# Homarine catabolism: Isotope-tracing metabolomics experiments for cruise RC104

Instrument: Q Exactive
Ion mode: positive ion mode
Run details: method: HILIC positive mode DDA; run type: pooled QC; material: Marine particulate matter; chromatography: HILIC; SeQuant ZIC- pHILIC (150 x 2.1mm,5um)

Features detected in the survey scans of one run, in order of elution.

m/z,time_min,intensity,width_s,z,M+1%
281.908,8.94,3.4e4,37,-,-
237.146,8.94,3.2e4,16,-,-
204.964,8.94,2.9e4,48,-,-
95.049,8.94,1.8e4,10,-,-
240.162,8.94,1.2e4,19,-,-
300.937,8.94,1.2e4,56,-,-
265.138,8.94,1.1e4,25,-,-
344.788,8.94,1.0e4,9,-,-
469.724,8.94,9.6e3,14,-,-
299.884,8.94,9.5e3,8,-,-
294.202,8.94,9.1e3,17,-,-
112.095,8.94,8.2e3,28,-,-
425.787,8.94,8.1e3,9,-,-
228.981,8.96,4.0e4,47,-,-
122.031,8.96,3.7e4,15,-,-
285.904,8.96,3.6e4,38,-,-
399.754,8.96,2.3e4,14,-,-
288.862,8.96,2.1e4,45,-,-
242.880,8.96,1.9e4,15,-,-
290.859,8.96,1.8e4,17,-,-
341.830,8.96,1.6e4,17,-,-
286.864,8.96,1.4e4,44,-,-
179.085,8.96,1.3e4,9,-,-
116.985,8.96,1.2e4,19,-,-
104.107,8.96,8.9e3,95,-,-
102.067,8.96,8.8e3,8,-,-
197.128,8.96,8.2e3,24,-,-
182.117,8.96,8.0e3,35,-,-
138.066,8.96,8.0e3,11,-,-
397.757,8.98,2.8e4,19,-,-
158.986,8.98,1.6e4,105,-,-
248.990,8.98,1.5e4,28,-,-
244.878,8.98,1.1e4,23,-,-
95.086,8.98,9.6e3,67,-,-
346.786,8.98,7.9e3,9,-,-
445.736,8.98,7.8e3,14,-,-
300.804,8.98,7.8e3,13,-,-
395.758,9.00,1.9e4,14,-,-
443.738,9.00,8.7e3,12,-,-
465.728,9.00,8.7e3,12,-,-
